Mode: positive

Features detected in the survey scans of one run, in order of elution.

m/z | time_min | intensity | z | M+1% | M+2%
996.905 | 11.96 | 4.2e4 | - | - | -
298.187 | 11.96 | 4.0e4 | - | - | -
185.038 | 11.96 | 3.7e4 | - | - | -
823.927 | 11.96 | 3.5e4 | - | - | -
307.083 | 11.99 | 3.2e5 | 2 | 21 | -
175.181 | 11.99 | 9.1e4 | - | - | -
259.092 | 11.99 | 7.4e4 | - | - | -
193.143 | 11.99 | 6.3e4 | - | - | -
454.096 | 11.99 | 4.8e4 | - | - | -
590.089 | 11.99 | 4.4e4 | - | - | -
117.114 | 12.01 | 9.5e4 | - | - | -
207.109 | 12.01 | 6.6e4 | - | - | -
593.080 | 12.01 | 4.1e4 | - | - | -
278.106 | 12.01 | 3.6e4 | - | - | -
612.126 | 12.04 | 1.2e5 | - | - | -
248.076 | 12.04 | 7.4e4 | - | - | -
195.025 | 12.04 | 7.0e4 | - | - | -
236.051 | 12.04 | 4.9e4 | - | - | -
340.027 | 12.06 | 8.6e4 | - | - | -
278.087 | 12.06 | 5.7e4 | - | - | -
906.006 | 12.06 | 4.7e4 | - | - | -
324.085 | 12.06 | 3.7e4 | - | - | -
245.077 | 12.09 | 1.4e5 | - | - | -
464.096 | 12.09 | 1.2e5 | 1 | 20 | -
380.075 | 12.09 | 5.5e4 | - | - | -
263.087 | 12.11 | 4.3e5 | 1 | 10 | -
134.967 | 12.11 | 3.5e4 | - | - | -
507.941 | 12.14 | 1.9e5 | - | - | -
249.071 | 12.14 | 1.9e5 | - | - | -
509.940 | 12.14 | 5.5e4 | - | - | -
992.911 | 12.14 | 5.3e4 | - | - | -
564.946 | 12.14 | 4.1e4 | - | - | -
529.922 | 12.14 | 3.4e4 | - | - | -
548.969 | 12.16 | 3.9e5 | 1 | 36 | 16
547.972 | 12.16 | 2.3e5 | - | - | -
524.969 | 12.16 | 1.5e5 | 1 | 29 | 15
506.944 | 12.16 | 1.3e5 | - | - | -
201.039 | 12.16 | 1.1e5 | - | - | -
523.972 | 12.16 | 9.0e4 | - | - | -
97.029 | 12.16 | 7.9e4 | - | - | -
991.913 | 12.16 | 4.6e4 | - | - | -
570.951 | 12.16 | 4.5e4 | - | - | -
312.092 | 12.16 | 4.2e4 | - | - | -
562.965 | 12.16 | 4.2e4 | - | - | -
711.125 | 12.16 | 4.1e4 | - | - | -
428.083 | 12.16 | 3.9e4 | - | - | -
579.922 | 12.16 | 3.8e4 | - | - | -
507.955 | 12.19 | 3.0e5 | - | - | -
97.027 | 12.19 | 6.9e4 | - | - | -
194.016 | 12.19 | 5.9e4 | - | - | -
565.996 | 12.19 | 5.2e4 | 1 | 33 | -
506.957 | 12.22 | 1.7e5 | - | - | -
323.058 | 12.22 | 1.4e5 | - | - | -
320.054 | 12.22 | 1.3e5 | - | - | -
447.022 | 12.22 | 1.3e5 | 1 | 13 | -
444.031 | 12.22 | 1.2e5 | - | - | -
363.050 | 12.22 | 9.1e4 | - | - | -
360.046 | 12.22 | 8.4e4 | - | - | -
529.939 | 12.22 | 8.3e4 | - | - | -
508.942 | 12.22 | 7.5e4 | - | - | -
191.012 | 12.22 | 5.5e4 | - | - | -
528.941 | 12.22 | 5.3e4 | - | - | -
279.071 | 12.22 | 3.6e4 | - | - | -
215.081 | 12.24 | 1.1e5 | - | - | -
364.098 | 12.24 | 8.1e4 | - | - | -
142.939 | 12.27 | 7.9e4 | - | - | -
310.008 | 12.29 | 9.7e4 | - | - | -
189.160 | 12.32 | 1.3e5 | - | - | -
384.077 | 12.34 | 8.1e4 | - | - | -
292.982 | 12.34 | 5.2e4 | - | - | -
389.032 | 12.37 | 5.5e4 | - | - | -
331.007 | 12.37 | 5.3e4 | - | - | -
341.003 | 12.37 | 4.8e4 | - | - | -
264.071 | 12.40 | 3.8e4 | - | - | -
617.946 | 12.40 | 3.7e4 | - | - | -
215.016 | 12.42 | 2.9e5 | 1 | 7 | -
297.056 | 12.42 | 1.4e5 | 1 | 21 | 17
256.030 | 12.45 | 6.3e4 | - | - | -
289.980 | 12.45 | 4.2e4 | - | - | -
508.959 | 12.45 | 4.1e4 | - | - | -
483.992 | 12.47 | 4.6e5 | - | - | -
485.986 | 12.47 | 4.2e5 | 1 | 14 | -
484.989 | 12.47 | 4.0e5 | - | - | -
236.998 | 12.47 | 1.2e5 | - | - | -
176.139 | 12.47 | 1.0e5 | - | - | -
505.974 | 12.47 | 6.7e4 | - | - | -
190.050 | 12.47 | 6.3e4 | - | - | -
609.075 | 12.47 | 5.7e4 | - | - | -
606.084 | 12.47 | 5.5e4 | - | - | -
505.960 | 12.50 | 8.0e4 | - | - | -
356.075 | 12.50 | 6.3e4 | - | - | -
546.987 | 12.50 | 3.9e4 | - | - | -
547.988 | 12.50 | 3.4e4 | - | - | -
369.249 | 12.52 | 1.7e5 | 1 | 20 | -
506.972 | 12.52 | 5.0e4 | - | - | -
116.071 | 12.55 | 2.8e5 | 1 | 7 | -
115.087 | 12.55 | 7.5e4 | - | - | -
344.048 | 12.65 | 7.0e4 | - | - | -
306.093 | 12.68 | 4.0e5 | 1 | 7 | -
328.075 | 12.68 | 3.3e5 | 1 | 7 | -
263.087 | 12.68 | 8.0e4 | - | - | -
271.006 | 12.68 | 7.5e4 | - | - | -
188.055 | 12.68 | 6.6e4 | - | - | -
286.980 | 12.68 | 3.9e4 | - | - | -
292.988 | 12.71 | 1.4e5 | 1 | 13 | -
307.089 | 12.71 | 3.7e4 | - | - | -
221.003 | 12.73 | 4.8e4 | - | - | -
199.143 | 12.76 | 6.0e4 | - | - | -
330.072 | 12.76 | 4.9e4 | - | - | -
218.988 | 12.81 | 4.1e4 | - | - | -
144.102 | 12.86 | 2.1e5 | 1 | 7 | -
424.101 | 12.86 | 1.6e5 | 1 | 18 | -
357.063 | 12.86 | 3.9e4 | - | - | -
402.087 | 12.89 | 3.9e4 | - | - | -
157.170 | 12.91 | 4.2e4 | - | - | -
177.033 | 12.94 | 9.5e4 | - | - | -
350.039 | 12.94 | 5.3e4 | - | - | -
331.061 | 12.94 | 4.2e4 | - | - | -
328.057 | 12.96 | 4.5e5 | 1 | 12 | 4
309.079 | 12.96 | 2.0e5 | - | - | -
344.031 | 12.96 | 7.3e4 | - | - | -
231.043 | 12.96 | 5.8e4 | - | - | -
565.985 | 13.15 | 4.4e4 | - | - | -
589.985 | 13.17 | 1.1e5 | 1 | 25 | 15
988.648 | 13.17 | 1.0e5 | - | - | -
548.972 | 13.17 | 1.0e5 | - | - | -
586.994 | 13.17 | 9.7e4 | - | - | -
988.587 | 13.17 | 9.6e4 | - | - | -
566.968 | 13.17 | 3.9e4 | - | - | -
562.993 | 13.17 | 3.6e4 | - | - | -
545.981 | 13.20 | 8.1e4 | - | - | -
467.108 | 13.20 | 6.6e4 | - | - | -
599.065 | 13.20 | 4.4e4 | - | - | -
545.966 | 13.22 | 6.2e4 | 1 | 40 | -
548.957 | 13.22 | 6.1e4 | 1 | 37 | -
570.954 | 13.22 | 4.1e4 | - | - | -
598.068 | 13.27 | 5.4e4 | - | - | -
988.999 | 13.27 | 3.6e4 | - | - | -
988.763 | 13.30 | 6.9e4 | 1 | 37 | -
988.528 | 13.30 | 6.5e4 | - | - | -
988.881 | 13.33 | 9.7e4 | - | - | -
152.057 | 13.33 | 5.0e4 | - | - | -
988.706 | 13.35 | 8.6e4 | - | - | -
988.411 | 13.35 | 5.2e4 | - | - | -
177.087 | 13.38 | 7.8e4 | - | - | -
988.469 | 13.40 | 7.8e4 | - | - | -
988.823 | 13.40 | 7.0e4 | - | - | -
987.647 | 13.40 | 4.0e4 | - | - | -
155.048 | 13.48 | 5.5e4 | - | - | -
84.081 | 13.53 | 5.5e4 | - | - | -
129.102 | 13.56 | 1.1e5 | - | - | -
191.077 | 13.56 | 5.3e4 | - | - | -
358.200 | 13.56 | 4.1e4 | - | - | -
988.352 | 13.56 | 3.7e4 | - | - | -
246.181 | 13.59 | 4.4e5 | 1 | 15 | -
154.124 | 13.59 | 3.1e5 | - | - | -
199.091 | 13.59 | 1.4e5 | - | - | -
90.094 | 13.59 | 1.2e5 | - | - | -
366.214 | 13.59 | 8.0e4 | - | - | -
709.933 | 13.59 | 5.4e4 | - | - | -
136.100 | 13.61 | 1.2e5 | - | - | -
177.109 | 13.61 | 1.1e5 | - | - | -
857.268 | 13.61 | 8.2e4 | - | - | -
154.130 | 13.61 | 8.1e4 | - | - | -
714.474 | 13.64 | 1.0e5 | - | - | -
779.244 | 13.64 | 4.5e4 | - | - | -
857.967 | 13.64 | 3.9e4 | - | - | -
155.134 | 13.64 | 3.6e4 | - | - | -
952.408 | 13.64 | 3.5e4 | - | - | -
715.058 | 13.66 | 9.4e4 | - | - | -
857.668 | 13.66 | 5.0e4 | - | - | -
988.939 | 13.66 | 4.4e4 | - | - | -
857.469 | 13.69 | 8.8e4 | - | - | -
714.391 | 13.69 | 5.0e4 | - | - | -
779.972 | 13.71 | 7.3e4 | - | - | -
234.982 | 13.74 | 7.2e4 | - | - | -
780.062 | 13.74 | 5.2e4 | - | - | -
714.725 | 13.77 | 1.8e5 | - | - | -
261.121 | 13.77 | 3.6e4 | - | - | -
714.558 | 13.79 | 1.7e5 | 3 | 74 | -
714.975 | 13.79 | 1.3e5 | - | - | -
779.517 | 13.82 | 1.7e5 | - | - | -
952.742 | 13.82 | 5.1e4 | - | - | -
779.609 | 13.84 | 1.7e5 | - | - | -
714.809 | 13.84 | 1.5e5 | 3 | 81 | -
70.065 | 13.84 | 8.6e4 | - | - | -
857.869 | 13.84 | 6.6e4 | - | - | -
341.011 | 13.84 | 6.1e4 | - | - | -
715.308 | 13.84 | 4.0e4 | - | - | -
952.296 | 13.84 | 3.5e4 | - | - | -
714.641 | 13.87 | 2.0e5 | 2 | 58 | -
336.056 | 13.87 | 1.0e5 | - | - | -
779.335 | 13.87 | 1.0e5 | - | - | -
779.881 | 13.87 | 8.2e4 | - | - | -
319.029 | 13.87 | 7.2e4 | - | - | -
476.196 | 13.87 | 6.9e4 | - | - | -
403.996 | 13.87 | 3.6e4 | - | - | -
276.071 | 13.90 | 2.0e5 | - | - | -
555.146 | 13.90 | 1.6e5 | 1 | 25 | -
779.790 | 13.90 | 1.2e5 | - | - | -
425.139 | 13.90 | 7.2e4 | - | - | -
401.049 | 13.90 | 6.3e4 | - | - | -
709.089 | 13.90 | 5.0e4 | - | - | -
240.050 | 13.90 | 4.2e4 | - | - | -
422.036 | 13.90 | 3.5e4 | - | - | -
367.134 | 13.92 | 3.3e5 | 1 | 15 | -
687.110 | 13.92 | 1.7e5 | 1 | 23 | -
380.129 | 13.92 | 1.5e5 | - | - | -
194.045 | 13.92 | 1.4e5 | - | - | -
779.426 | 13.92 | 1.2e5 | - | - | -
385.072 | 13.92 | 1.2e5 | 1 | 21 | -
857.368 | 13.92 | 1.1e5 | - | - | -
660.172 | 13.92 | 1.0e5 | - | - | -
258.060 | 13.92 | 9.7e4 | - | - | -
212.055 | 13.92 | 9.6e4 | - | - | -
857.268 | 13.92 | 6.9e4 | 2 | 73 | -
199.143 | 13.92 | 5.5e4 | - | - | -
339.103 | 13.92 | 5.2e4 | - | - | -
423.031 | 13.92 | 4.1e4 | - | - | -
229.199 | 13.92 | 4.1e4 | - | - | -
681.097 | 13.92 | 3.9e4 | - | - | -
703.079 | 13.92 | 3.9e4 | - | - | -
73.902 | 13.92 | 3.4e4 | - | - | -
366.040 | 13.95 | 4.6e5 | 1 | 14 | -
70.065 | 13.95 | 2.3e5 | - | - | -
286.055 | 13.95 | 1.5e5 | - | - | -
382.014 | 13.95 | 9.1e4 | - | - | -
780.152 | 13.95 | 8.8e4 | - | - | -
185.118 | 13.95 | 8.5e4 | - | - | -
857.568 | 13.95 | 8.3e4 | - | - | -
407.054 | 13.95 | 7.4e4 | - | - | -
715.225 | 13.95 | 7.1e4 | - | - | -
828.089 | 13.95 | 5.3e4 | - | - | -
464.004 | 13.95 | 4.5e4 | - | - | -
952.520 | 13.95 | 3.8e4 | - | - | -
442.022 | 13.95 | 3.8e4 | - | - | -
136.022 | 13.95 | 3.7e4 | - | - | -
175.180 | 13.97 | 2.0e5 | - | - | -
175.106 | 13.97 | 7.3e4 | - | - | -
175.134 | 13.97 | 5.1e4 | - | - | -
322.092 | 13.97 | 4.3e4 | - | - | -
149.060 | 13.97 | 3.8e4 | - | - | -
779.699 | 14.00 | 1.5e5 | - | - | -
284.294 | 14.00 | 3.4e4 | - | - | -
130.098 | 14.02 | 3.1e5 | - | - | -
780.244 | 14.02 | 7.2e4 | - | - | -
74.023 | 14.02 | 5.1e4 | - | - | -
528.179 | 14.02 | 4.4e4 | - | - | -
251.000 | 14.02 | 4.0e4 | - | - | -
175.139 | 14.02 | 3.9e4 | - | - | -
87.079 | 14.02 | 3.8e4 | - | - | -
410.004 | 14.02 | 3.4e4 | - | - | -
175.125 | 14.05 | 3.7e5 | - | - | -
70.065 | 14.05 | 3.0e5 | - | - | -
388.022 | 14.05 | 1.4e5 | - | - | -
175.129 | 14.05 | 1.3e5 | - | - | -
185.134 | 14.05 | 1.2e5 | - | - | -
175.131 | 14.05 | 8.9e4 | - | - | -
518.172 | 14.05 | 8.9e4 | - | - | -
157.109 | 14.05 | 6.4e4 | - | - | -
185.141 | 14.05 | 3.5e4 | - | - | -
167.104 | 14.07 | 1.3e5 | - | - | -
175.095 | 14.07 | 6.9e4 | - | - | -
73.063 | 14.07 | 4.3e4 | - | - | -
540.154 | 14.07 | 4.0e4 | - | - | -
116.071 | 14.10 | 1.4e5 | - | - | -
396.214 | 14.10 | 4.6e4 | - | - | -
112.087 | 14.10 | 3.5e4 | - | - | -
100.076 | 14.10 | 3.4e4 | - | - | -
175.127 | 14.12 | 4.2e5 | - | - | -
175.113 | 14.12 | 3.6e5 | - | - | -
185.136 | 14.12 | 1.8e5 | - | - | -
175.108 | 14.12 | 1.6e5 | - | - | -
386.206 | 14.12 | 1.2e5 | - | - | -
253.096 | 14.12 | 9.6e4 | - | - | -
185.060 | 14.12 | 7.5e4 | - | - | -
175.142 | 14.12 | 6.8e4 | - | - | -
715.308 | 14.12 | 6.7e4 | - | - | -
219.109 | 14.12 | 4.3e4 | - | - | -
830.755 | 14.12 | 4.3e4 | - | - | -
359.238 | 14.12 | 4.1e4 | - | - | -
235.056 | 14.12 | 4.0e4 | - | - | -
279.093 | 14.12 | 3.8e4 | - | - | -
185.154 | 14.12 | 3.4e4 | - | - | -
158.092 | 14.15 | 4.2e5 | 1 | 9 | -
175.112 | 14.15 | 4.0e5 | - | - | -
184.130 | 14.15 | 3.6e5 | - | - | -
175.056 | 14.15 | 1.7e5 | - | - | -
138.105 | 14.15 | 1.4e5 | - | - | -
75.075 | 14.15 | 1.3e5 | - | - | -
381.220 | 14.15 | 7.2e4 | - | - | -
179.091 | 14.15 | 6.2e4 | - | - | -
371.212 | 14.15 | 5.7e4 | - | - | -
213.075 | 14.15 | 5.5e4 | - | - | -
263.104 | 14.15 | 4.8e4 | - | - | -
349.230 | 14.15 | 4.6e4 | - | - | -
259.075 | 14.15 | 3.5e4 | - | - | -
241.064 | 14.15 | 3.4e4 | - | - | -
177.123 | 14.18 | 2.0e5 | 1 | 11 | -
175.059 | 14.18 | 1.8e5 | - | - | -
185.119 | 14.18 | 1.6e5 | - | - | -
238.115 | 14.18 | 7.9e4 | - | - | -
185.138 | 14.18 | 6.3e4 | - | - | -
122.084 | 14.18 | 4.6e4 | - | - | -
186.134 | 14.18 | 4.4e4 | - | - | -
349.040 | 14.18 | 3.9e4 | - | - | -
857.870 | 14.18 | 3.7e4 | - | - | -
828.421 | 14.18 | 3.4e4 | - | - | -
207.109 | 14.20 | 2.7e5 | - | - | -
219.083 | 14.20 | 2.3e5 | - | - | -
187.131 | 14.20 | 9.4e4 | - | - | -
185.194 | 14.20 | 7.3e4 | - | - | -
185.062 | 14.20 | 6.6e4 | - | - | -
73.063 | 14.20 | 4.3e4 | - | - | -
175.098 | 14.20 | 4.0e4 | - | - | -
218.988 | 14.20 | 3.4e4 | - | - | -
175.181 | 14.23 | 1.5e5 | - | - | -
229.091 | 14.23 | 1.1e5 | - | - | -
175.090 | 14.23 | 4.7e4 | - | - | -
198.104 | 14.23 | 4.4e4 | - | - | -
710.220 | 14.25 | 5.1e4 | - | - | -
237.081 | 14.25 | 3.5e4 | - | - | -
123.040 | 14.28 | 2.2e5 | - | - | -
709.790 | 14.28 | 4.7e4 | - | - | -
710.362 | 14.28 | 4.4e4 | - | - | -
175.180 | 14.30 | 1.3e5 | - | - | -
218.186 | 14.41 | 2.0e5 | 1 | 11 | -
185.120 | 14.41 | 8.0e4 | - | - | -
207.018 | 14.41 | 3.6e4 | - | - | -
162.009 | 14.43 | 4.4e4 | - | - | -
181.034 | 14.46 | 3.7e4 | - | - | -
371.022 | 14.46 | 3.6e4 | - | - | -
179.035 | 14.48 | 1.1e5 | - | - | -
366.066 | 14.56 | 5.4e4 | - | - | -
428.036 | 14.59 | 3.8e4 | - | - | -
142.948 | 14.66 | 7.6e4 | - | - | -
205.086 | 14.72 | 4.4e4 | - | - | -
710.220 | 14.77 | 4.6e4 | - | - | -
779.518 | 14.77 | 3.5e4 | - | - | -
220.925 | 14.87 | 3.9e4 | - | - | -
122.006 | 15.18 | 3.6e4 | - | - | -
257.933 | 15.55 | 5.4e4 | - | - | -
228.196 | 15.75 | 2.6e5 | - | - | -
164.067 | 15.75 | 2.1e5 | - | - | -
250.051 | 15.75 | 6.3e4 | - | - | -
241.154 | 15.75 | 5.6e4 | - | - | -
152.047 | 15.75 | 5.1e4 | - | - | -
296.131 | 15.75 | 3.8e4 | - | - | -
142.086 | 15.75 | 3.5e4 | - | - | -
200.165 | 15.75 | 3.4e4 | - | - | -
709.933 | 15.86 | 4.6e4 | - | - | -
322.910 | 15.88 | 4.3e4 | - | - | -
166.065 | 15.99 | 3.5e4 | - | - | -
229.199 | 16.04 | 3.5e4 | - | - | -
180.045 | 16.11 | 5.2e4 | - | - | -
710.219 | 16.11 | 3.4e4 | - | - | -
276.195 | 16.17 | 2.8e5 | 1 | 18 | -
172.133 | 16.17 | 2.4e5 | 1 | 12 | -
119.082 | 16.17 | 2.1e5 | - | - | -
163.071 | 16.17 | 1.5e5 | 1 | 7 | -
244.190 | 16.17 | 1.0e5 | - | - | -
300.645 | 16.17 | 5.0e4 | - | - | -
261.121 | 16.17 | 4.8e4 | - | - | -
193.095 | 16.17 | 4.7e4 | - | - | -
72.081 | 16.19 | 5.9e4 | - | - | -
400.887 | 16.19 | 4.9e4 | - | - | -
232.043 | 16.19 | 3.4e4 | - | - | -
709.933 | 16.19 | 3.4e4 | - | - | -
128.954 | 16.32 | 3.2e5 | - | - | -
156.991 | 16.32 | 4.5e4 | - | - | -
125.038 | 16.32 | 3.6e4 | - | - | -
176.103 | 16.58 | 6.1e4 | - | - | -
311.944 | 16.92 | 3.4e4 | - | - | -
193.002 | 16.94 | 4.6e4 | - | - | -
235.913 | 16.97 | 4.7e4 | - | - | -
367.093 | 17.07 | 6.4e4 | - | - | -
274.994 | 17.10 | 6.5e4 | - | - | -
176.139 | 17.12 | 5.7e4 | - | - | -
452.880 | 17.12 | 4.7e4 | - | - | -
346.982 | 17.15 | 4.2e4 | - | - | -
208.154 | 17.18 | 3.7e4 | - | - | -
164.103 | 17.25 | 1.0e5 | - | - | -
128.954 | 17.33 | 3.6e5 | - | - | -
181.034 | 17.54 | 3.4e4 | - | - | -
221.017 | 17.59 | 4.6e4 | - | - | -
351.937 | 17.62 | 1.0e5 | - | - | -
375.937 | 17.64 | 6.5e4 | 1 | 18 | -
378.900 | 17.67 | 4.0e4 | - | - | -
273.960 | 17.69 | 5.9e4 | - | - | -
179.035 | 17.77 | 6.9e4 | - | - | -
197.017 | 17.88 | 8.8e4 | - | - | -
297.960 | 17.88 | 7.5e4 | - | - | -
233.915 | 17.88 | 4.3e4 | - | - | -
374.903 | 17.95 | 1.1e5 | - | - | -
438.841 | 17.98 | 3.9e4 | - | - | -
214.032 | 18.01 | 4.0e4 | - | - | -
144.928 | 18.08 | 1.8e5 | - | - | -
186.944 | 18.08 | 1.1e5 | 1 | 14 | 16
143.040 | 18.08 | 1.0e5 | - | - | -
296.926 | 18.08 | 7.9e4 | - | - | -
